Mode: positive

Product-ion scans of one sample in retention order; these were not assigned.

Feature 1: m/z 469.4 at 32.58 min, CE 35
451.5 100
436.8 38
452.1 28
450.8 27
437.5 24
460.4 21
325.1 21
369.3 17
459.6 16
409.2 16

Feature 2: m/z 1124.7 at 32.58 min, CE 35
1066.6 100
1065.6 69
1106.7 23
1105.7 14
995.6 6
994.6 5
1038.7 4
1096.6 4
864.6 3
1067.6 2

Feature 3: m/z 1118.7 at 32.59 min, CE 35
1091.9 100
956.2 73
668.5 65
651.3 43
1063.1 42
1100.2 34
962.8 32
575.4 31
340.1 19
357.2 9

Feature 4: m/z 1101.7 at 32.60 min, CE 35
665.3 100
1083.5 31
647.2 30
485.3 20
1043.5 15
607.4 8
892.5 6
891.4 6
339.1 5
988.5 5

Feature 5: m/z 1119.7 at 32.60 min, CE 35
1059.4 100
1078.6 86
509.3 48
923.1 48
863.0 31
983.2 28
588.5 25
920.6 23
1081.8 22
1008.6 19

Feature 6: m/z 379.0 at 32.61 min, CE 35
310.9 100
310.0 34

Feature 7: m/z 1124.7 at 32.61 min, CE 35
1066.6 100
1065.7 98
1106.7 26
1105.6 23
995.7 7
994.6 7
1095.6 4
1037.6 4
1038.6 3
1096.6 3

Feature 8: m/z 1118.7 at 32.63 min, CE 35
377.2 100
821.6 75
955.4 72
921.6 28
1082.5 27
794.2 27
909.1 11

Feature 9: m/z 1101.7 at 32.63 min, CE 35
665.2 100
1083.5 29
647.4 29
1043.5 16
485.3 15
607.3 11
891.3 7
486.3 6
970.5 6
892.4 5

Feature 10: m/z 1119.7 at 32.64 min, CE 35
1087.4 100
1101.4 76
1100.0 56
988.9 54
1005.6 52
1008.8 50
810.6 47
521.3 45
1060.5 34
962.2 16

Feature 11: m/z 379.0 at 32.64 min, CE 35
311.0 100
310.0 32

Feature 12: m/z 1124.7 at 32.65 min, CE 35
1066.6 100
1065.7 74
1106.6 22
1105.6 18
994.6 6
995.6 6
1038.6 4
1096.7 3
1037.6 3
1095.6 2

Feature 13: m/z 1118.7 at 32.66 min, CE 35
825.6 100
586.4 64
836.6 58
1072.3 49
956.4 47
433.3 41
794.4 31
971.1 27
530.6 25
745.3 24

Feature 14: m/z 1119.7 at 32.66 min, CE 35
1072.8 100
980.7 69
921.5 61
624.5 40
537.4 39
956.2 30
877.8 30
565.5 16
594.3 14
1101.4 12

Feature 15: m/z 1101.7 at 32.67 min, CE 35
665.2 100
1083.5 30
647.2 27
485.4 17
1043.4 16
607.4 10
891.4 8
486.2 8
988.4 5
339.2 5

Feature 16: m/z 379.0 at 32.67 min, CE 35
311.0 100
310.1 42

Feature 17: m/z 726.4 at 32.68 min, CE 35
596.5 100
627.5 87
708.1 86
613.4 62
609.4 41
709.0 36
485.9 29
317.4 29
707.1 28
319.2 21

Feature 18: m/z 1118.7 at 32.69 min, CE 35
892.6 100
728.7 90
1006.5 73
883.7 50
1086.4 42
451.2 33
678.7 26
765.3 25
794.3 24
909.4 24

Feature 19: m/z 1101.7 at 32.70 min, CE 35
665.3 100
1083.5 30
647.3 25
1043.4 19
485.3 15
607.2 8
891.4 7
339.2 6
486.2 5
970.5 5

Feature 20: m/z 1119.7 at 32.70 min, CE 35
1015.4 100
962.7 98
1101.9 54
833.8 51
877.5 49
964.4 49
331.5 23
713.1 21
375.1 20
469.3 18

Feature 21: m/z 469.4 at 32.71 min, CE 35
451.4 100
460.0 27
433.5 22
424.2 20
281.1 17
369.2 16
409.0 12
371.3 11
213.0 11
415.1 11

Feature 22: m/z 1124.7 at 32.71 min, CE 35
1066.7 100
1065.8 60
1106.6 26
1105.7 11
995.5 8
1038.7 4
994.5 4
1096.8 4
1067.6 2
864.6 2

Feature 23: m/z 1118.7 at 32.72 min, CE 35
1061.0 100
708.1 95
900.0 86
791.7 62
868.2 60
1002.8 52
703.0 41
858.4 38
549.3 34
608.6 34

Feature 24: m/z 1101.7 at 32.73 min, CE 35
665.3 100
1083.5 31
647.4 29
485.3 16
1043.5 13
891.4 8
607.2 8
486.2 7
892.4 6
339.3 5

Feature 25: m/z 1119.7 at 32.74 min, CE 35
793.4 100
957.5 93
1091.2 74
724.2 44
938.4 35
1083.5 32
668.1 19
610.5 12
956.7 10
602.7 7

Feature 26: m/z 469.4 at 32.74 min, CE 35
451.4 100
305.2 37
452.1 26
446.7 25
398.9 23
433.2 23
311.3 17
381.6 17
339.4 17
335.2 15

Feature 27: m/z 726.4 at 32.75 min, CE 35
596.5 100
609.3 39
627.5 37
613.6 23
707.9 19
695.6 15
561.3 14
570.3 14
366.1 11
711.0 10

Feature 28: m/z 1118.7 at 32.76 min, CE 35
718.6 100
1031.5 75
1090.2 71
818.3 50
557.6 37
747.6 34
953.5 29
721.3 23
1100.3 20
986.9 16

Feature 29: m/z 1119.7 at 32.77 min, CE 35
1091.6 100
795.0 91
810.3 45
557.2 37
615.5 35
584.5 26
730.3 23
948.6 23
529.4 15
989.9 14

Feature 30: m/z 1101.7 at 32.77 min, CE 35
665.2 100
1083.6 33
647.3 27
485.3 16
1043.4 15
607.3 9
486.3 8
891.6 7
892.4 6
339.2 6

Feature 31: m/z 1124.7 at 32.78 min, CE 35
1066.6 100
1065.6 85
1106.7 25
1105.6 20
995.6 7
994.5 7
1096.7 4
1038.7 3
1037.7 3
1095.7 3

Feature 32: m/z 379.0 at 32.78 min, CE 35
311.0 100
309.9 28

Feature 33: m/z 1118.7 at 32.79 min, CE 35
794.2 100
980.2 96
1094.0 72
1086.6 54
1100.1 37
838.0 32
901.7 30
1026.6 27
602.6 27
680.7 22

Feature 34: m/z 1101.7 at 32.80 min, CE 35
665.2 100
647.2 25
1083.6 21
1043.4 19
485.3 15
607.3 11
486.3 8
891.4 7
970.5 5
988.5 5

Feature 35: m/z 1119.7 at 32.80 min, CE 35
1101.3 100
1091.7 61
878.5 40
1087.9 34
1021.4 33
488.2 30
1055.5 30
1049.9 23
957.2 22

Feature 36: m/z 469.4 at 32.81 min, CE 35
451.2 100
452.4 45
356.8 19
411.4 17
301.3 13
165.2 12
343.3 12
328.4 11
291.2 10
320.5 10

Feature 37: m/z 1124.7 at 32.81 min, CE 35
1065.7 100
1066.6 98
1106.6 26
1105.7 22
994.6 8
995.7 7
1038.7 4
1037.7 3
1096.7 3
1095.6 3

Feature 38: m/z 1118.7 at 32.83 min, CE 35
776.4 100
1099.9 45
794.4 38
956.3 33
758.8 30
908.9 26
902.5 24
709.5 19
652.7 18
1096.4 17

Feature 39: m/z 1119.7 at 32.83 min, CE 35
1087.6 100
956.9 58
643.4 35
675.5 35
1055.2 33
859.3 32
683.5 25
836.8 23
609.1 21
1058.2 12

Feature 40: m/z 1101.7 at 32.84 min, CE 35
665.3 100
647.3 29
1083.6 27
485.3 18
1043.4 16
891.5 10
607.3 9
486.3 7
970.4 5
892.4 5

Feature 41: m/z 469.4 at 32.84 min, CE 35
451.3 100
424.8 47
446.7 31
447.4 28
451.9 23
408.3 21
410.3 20
157.0 14
409.2 14
411.2 14

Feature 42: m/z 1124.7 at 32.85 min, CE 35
1066.6 100
1065.6 73
1106.6 27
1105.6 18
995.6 7
994.6 5
1096.6 3
1038.6 3
1095.6 3
1037.6 3

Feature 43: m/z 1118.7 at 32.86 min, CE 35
956.4 100
859.6 24
955.2 24
793.6 23
794.4 21
944.1 16
920.6 14
937.6 13
792.2 10
501.8 9

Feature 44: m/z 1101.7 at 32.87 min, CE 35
665.2 100
647.2 31
1083.6 27
1043.4 18
485.2 15
607.4 9
486.3 8
891.4 6
970.4 6
892.4 6

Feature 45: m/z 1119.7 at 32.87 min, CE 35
957.3 100
1055.3 32
774.8 24
615.6 19
703.6 18
795.4 15
792.3 14
822.4 12
906.3 11
910.8 11

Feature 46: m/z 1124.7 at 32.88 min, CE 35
1066.6 100
1065.7 64
1106.6 25
1105.6 14
995.6 7
994.6 5
1038.6 4
1096.6 3
1067.5 3
1037.5 2

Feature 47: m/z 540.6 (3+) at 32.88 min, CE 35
476.0 100
522.7 78
366.0 57
376.1 50
342.3 41
472.0 38
735.9 36
513.1 35
558.7 29
355.3 29

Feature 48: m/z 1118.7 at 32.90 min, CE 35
956.2 100
794.3 72
793.0 30
920.3 22
955.1 18
667.4 13
836.6 12
704.4 11
758.1 9
938.4 8

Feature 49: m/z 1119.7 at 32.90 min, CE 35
957.3 100
837.2 44
795.3 40
979.8 22
1091.3 19
861.8 18
776.7 14
921.5 13
741.3 11
690.2 10

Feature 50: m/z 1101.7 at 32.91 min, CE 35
665.4 100
647.2 34
1083.5 29
1043.4 17
485.3 16
607.3 10
486.3 7
891.4 6
339.2 5
391.3 5

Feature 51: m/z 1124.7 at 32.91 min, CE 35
1066.6 100
1065.6 89
1106.7 26
1105.7 20
994.5 8
995.6 6
1096.6 4
1037.6 3
1038.7 3
1095.6 3

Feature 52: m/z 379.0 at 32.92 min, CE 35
311.0 100
310.0 27

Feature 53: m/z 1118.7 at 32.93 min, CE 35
956.4 100
955.5 91
794.2 87
920.6 25
792.9 22
1082.5 15
686.3 12
902.3 11
655.5 11
997.2 10

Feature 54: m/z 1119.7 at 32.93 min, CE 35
956.9 100
794.5 25
795.4 22
837.3 15
1073.7 12
1061.3 12
841.8 10
893.4 10
921.1 10
819.4 9

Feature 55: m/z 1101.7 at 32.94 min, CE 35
665.3 100
647.2 31
1083.5 27
1043.5 19
485.3 14
607.2 8
339.3 7
891.4 7
970.5 6
892.4 6

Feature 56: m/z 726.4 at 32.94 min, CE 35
613.5 100
708.4 95
609.4 79
596.5 62
627.6 47
707.3 39
417.5 22
608.0 21
667.4 17
679.0 17

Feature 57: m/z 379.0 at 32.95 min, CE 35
310.9 100
309.9 33

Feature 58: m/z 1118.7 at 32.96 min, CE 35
956.3 100
794.3 47
793.4 24
1064.3 10
792.2 8
394.4 7
685.2 7
920.5 6
1082.3 6
939.1 6

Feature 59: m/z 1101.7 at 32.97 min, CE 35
665.3 100
1083.6 30
647.3 30
485.3 19
1043.4 15
607.3 11
486.3 9
891.5 8
892.4 7
664.7 6

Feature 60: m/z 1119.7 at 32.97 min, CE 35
957.2 100
795.2 50
792.6 38
939.4 33
1101.5 33
794.3 26
926.5 16
666.3 15
1061.6 15
1087.1 11

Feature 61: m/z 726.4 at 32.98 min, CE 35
613.4 100
708.3 76
596.5 71
627.6 67
704.9 23
707.2 23
609.5 17
704.1 16
667.4 15
608.2 14

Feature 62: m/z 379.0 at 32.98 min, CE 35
311.0 100
310.0 32

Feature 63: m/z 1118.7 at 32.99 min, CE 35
956.2 100
1082.2 38
793.7 22
920.3 20
792.1 16
836.8 9
1100.5 8
794.4 7
704.4 6
902.2 6

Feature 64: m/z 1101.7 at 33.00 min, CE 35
665.3 100
1083.6 31
647.3 28
485.3 18
1043.4 17
607.3 10
892.4 7
486.2 7
891.3 6
339.1 6

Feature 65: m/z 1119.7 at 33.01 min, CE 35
957.2 100
794.2 80
539.4 72
787.6 69
1055.1 55
955.2 51
1073.2 44
877.2 44
672.6 37
1091.8 35

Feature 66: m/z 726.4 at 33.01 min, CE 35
613.5 100
609.3 50
708.4 47
535.4 36
596.5 34
707.5 33
628.6 30
627.1 26
627.8 24
563.8 23

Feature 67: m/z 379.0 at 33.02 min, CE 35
311.0 100
310.0 32

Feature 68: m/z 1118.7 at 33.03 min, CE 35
956.2 100
955.3 56
794.2 48
1082.8 14
792.6 13
673.4 12
836.6 11
476.6 10
867.6 8
902.2 8

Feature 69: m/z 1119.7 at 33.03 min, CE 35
795.5 100
957.7 76
956.4 72
921.4 50
794.0 48
838.0 47
758.5 40
1061.6 30
1065.2 28
1101.0 25

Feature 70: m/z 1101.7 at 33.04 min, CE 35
665.4 100
1083.6 28
647.2 26
1043.3 18
485.3 17
607.3 11
486.2 8
891.4 6
339.2 5
970.4 5

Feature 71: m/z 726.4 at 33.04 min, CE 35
613.5 100
627.4 91
596.4 62
708.4 59
707.4 55
333.2 31
609.3 28
628.3 22
608.4 18
620.1 17

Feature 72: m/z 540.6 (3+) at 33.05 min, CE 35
736.6 100
528.8 34
327.1 25
523.2 21
751.6 19
658.1 17
497.1 11
484.6 11
341.1 10
405.2 9

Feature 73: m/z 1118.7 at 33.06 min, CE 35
956.4 100
592.4 89
794.2 79
1008.4 76
955.1 51
1100.4 50
705.7 37
799.7 28
660.4 28
867.2 27

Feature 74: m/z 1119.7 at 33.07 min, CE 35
777.3 100
744.0 88
1075.7 87
1090.8 82
625.4 82
829.6 77
1032.3 77
741.5 73
798.4 64
895.6 57

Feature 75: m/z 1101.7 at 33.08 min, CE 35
665.2 100
1083.5 29
647.3 29
485.3 16
1043.4 16
486.2 9
607.3 8
892.4 6
970.5 5
339.2 5

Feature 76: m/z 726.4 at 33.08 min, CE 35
596.6 100
613.5 74
708.2 69
627.5 64
609.2 62
707.3 60
682.7 58
643.8 58
628.4 41
688.4 39

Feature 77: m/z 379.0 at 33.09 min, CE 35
310.9 100
310.0 32

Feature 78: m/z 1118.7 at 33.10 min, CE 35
956.4 100
1089.0 52
906.2 45
818.5 28
884.4 23
523.1 18
794.6 13
804.0 12
763.4 11
908.5 8

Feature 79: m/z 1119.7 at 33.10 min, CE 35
1070.2 100
877.5 46
939.3 44
956.4 42
1075.9 38
793.2 38
485.1 37
1079.0 37
795.3 29
1071.9 24

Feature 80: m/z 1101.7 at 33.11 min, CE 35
665.3 100
1083.6 32
647.2 30
1043.3 20
485.3 16
486.3 9
607.2 7
891.4 6
892.4 6
339.2 5

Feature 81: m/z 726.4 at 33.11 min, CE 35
627.4 100
596.3 71
707.4 67
613.6 66
628.4 41
609.3 40
686.8 26
708.1 25
608.3 20
614.2 18

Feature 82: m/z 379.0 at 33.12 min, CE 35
311.0 100
310.0 34

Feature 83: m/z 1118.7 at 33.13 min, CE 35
956.4 100
798.5 99
826.0 61
881.0 58
1064.6 57
954.4 52
1061.5 50
405.2 50
809.5 48
866.2 41

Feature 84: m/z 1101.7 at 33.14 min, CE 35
665.2 100
647.3 25
1083.6 25
485.3 18
1043.4 17
486.3 9
607.2 8
892.4 7
891.3 7
970.4 5

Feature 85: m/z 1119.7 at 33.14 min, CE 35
957.2 100
1100.9 81
955.8 35
1061.9 30
833.4 24
795.6 23
1119.7 20
1076.6 15
812.0 13
586.2 12

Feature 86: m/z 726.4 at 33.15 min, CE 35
708.3 100
596.4 85
609.3 70
613.4 44
627.6 40
371.2 38
673.0 37
707.5 26
331.2 20
515.5 19

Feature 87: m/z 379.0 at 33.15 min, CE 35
311.0 100
310.1 42

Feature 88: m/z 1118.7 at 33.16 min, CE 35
818.2 100
956.1 85
1060.4 51
1005.9 48
625.7 41
1033.4 41
794.4 31
922.4 24
1100.8 19

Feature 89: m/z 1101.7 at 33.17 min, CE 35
665.2 100
1083.6 28
647.3 24
485.3 16
1043.5 13
486.2 7
892.3 7
891.4 7
970.4 5
607.3 5

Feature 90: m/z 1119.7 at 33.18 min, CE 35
962.4 100
1087.6 64
411.3 38
576.4 31
957.8 30
1055.7 21
990.8 20
1065.2 14
840.2 12
1091.5 11

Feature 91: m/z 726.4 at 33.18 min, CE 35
707.7 100
613.5 99
596.5 95
627.1 56
628.4 36
608.8 33
371.5 29
609.5 29
713.6 28
614.5 24

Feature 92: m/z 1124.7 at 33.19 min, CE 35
1066.6 100
1065.6 71
1106.6 25
1105.7 16
995.6 7
994.6 5
1038.6 4
1096.7 3
1095.6 3
1037.6 3

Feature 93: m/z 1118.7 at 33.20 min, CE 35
956.5 100
827.6 48
1075.9 46
1000.8 38
746.7 36
758.3 35
809.1 28
1060.5 25
632.8 21
955.2 20

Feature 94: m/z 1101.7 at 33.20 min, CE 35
665.3 100
1083.6 28
647.3 22
1043.5 21
485.3 15
486.3 9
892.3 6
607.3 6
970.4 6
339.2 6

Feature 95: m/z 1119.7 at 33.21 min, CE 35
1064.4 100
1055.3 84
1005.5 58
1019.4 55
1003.2 55
957.3 54
826.5 54
794.3 53
658.3 51
777.7 45

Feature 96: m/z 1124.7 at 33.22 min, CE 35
1065.8 100
1066.7 99
1106.6 28
1105.6 20
995.6 6
994.6 5
1038.6 4
1096.7 4
1037.7 3
1095.6 3

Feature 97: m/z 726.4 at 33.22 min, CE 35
613.4 100
707.4 72
627.3 71
596.5 67
628.4 50
708.5 50
609.1 30
227.3 27
333.1 26
653.8 22

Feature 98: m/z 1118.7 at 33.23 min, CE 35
1100.3 100
668.6 69
655.6 69
938.4 48
703.3 35
818.6 34
1034.2 28
955.6 23
1061.7 20
956.5 20

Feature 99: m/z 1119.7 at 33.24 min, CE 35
337.5 100
777.3 91
1091.9 74
963.1 71
965.5 63
667.0 54
885.4 53
1073.4 51
486.9 42
650.4 32

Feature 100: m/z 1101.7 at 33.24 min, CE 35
665.2 100
1083.5 28
647.3 27
485.3 22
1043.4 16
607.3 10
486.2 9
891.4 8
970.5 7
892.4 6
